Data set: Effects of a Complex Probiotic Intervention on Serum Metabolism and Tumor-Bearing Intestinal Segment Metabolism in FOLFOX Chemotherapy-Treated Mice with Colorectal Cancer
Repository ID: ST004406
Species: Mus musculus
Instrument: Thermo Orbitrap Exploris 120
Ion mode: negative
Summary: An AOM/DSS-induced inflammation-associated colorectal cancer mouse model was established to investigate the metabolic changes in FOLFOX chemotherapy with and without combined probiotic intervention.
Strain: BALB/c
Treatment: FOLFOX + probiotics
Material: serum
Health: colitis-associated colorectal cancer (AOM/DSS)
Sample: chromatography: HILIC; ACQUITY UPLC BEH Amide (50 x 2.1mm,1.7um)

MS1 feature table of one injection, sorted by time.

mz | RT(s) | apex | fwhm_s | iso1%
127.001 | 49 | 2.0e5 | 10 | -
287.015 | 49 | 1.8e5 | 5 | -
381.077 | 49 | 1.5e5 | 6 | -
86.987 | 49 | 1.4e5 | 9 | -
976.612 | 49 | 1.4e5 | 13 | 73
970.542 | 49 | 1.3e5 | 5 | -
137.035 | 49 | 1.3e5 | 3 | -
873.601 | 50 | 1.9e6 | 10 | 55
87.012 | 50 | 6.8e5 | 11 | -
870.574 | 50 | 6.5e5 | 9 | -
293.050 | 50 | 3.8e5 | 11 | -
789.573 | 50 | 3.3e5 | 9 | -
982.597 | 50 | 3.0e5 | 9 | 55
465.284 | 50 | 2.9e5 | 3 | -
591.352 | 50 | 2.7e5 | 17 | -
956.578 | 50 | 2.3e5 | 5 | 58
954.558 | 50 | 2.2e5 | 6 | 70
926.566 | 50 | 2.1e5 | 7 | -
405.263 | 50 | 1.9e5 | 3 | -
171.052 | 50 | 1.8e5 | 5 | -
860.602 | 50 | 1.5e5 | 6 | -
87.014 | 50 | 1.4e5 | 12 | -
491.372 | 50 | 1.1e5 | 5 | -
359.188 | 50 | 7.6e5 | 4 | -
369.227 | 50 | 5.2e5 | 4 | -
211.097 | 50 | 4.4e5 | 4 | -
135.066 | 50 | 4.1e5 | 5 | -
218.045 | 50 | 4.1e5 | 13 | -
363.251 | 50 | 1.7e5 | 3 | -
174.012 | 50 | 1.4e5 | 8 | -
276.035 | 50 | 1.3e5 | 8 | -
821.604 | 50 | 1.2e5 | 8 | -
147.946 | 50 | 1.1e5 | 17 | -
904.525 | 50 | 9.2e4 | 5 | -
339.253 | 51 | 1.9e6 | 3 | -
896.598 | 51 | 1.4e6 | 10 | 55
279.034 | 51 | 1.2e6 | 14 | 11
236.004 | 51 | 1.0e6 | 23 | -
212.980 | 51 | 6.7e5 | 8 | -
87.045 | 51 | 6.5e5 | 3 | -
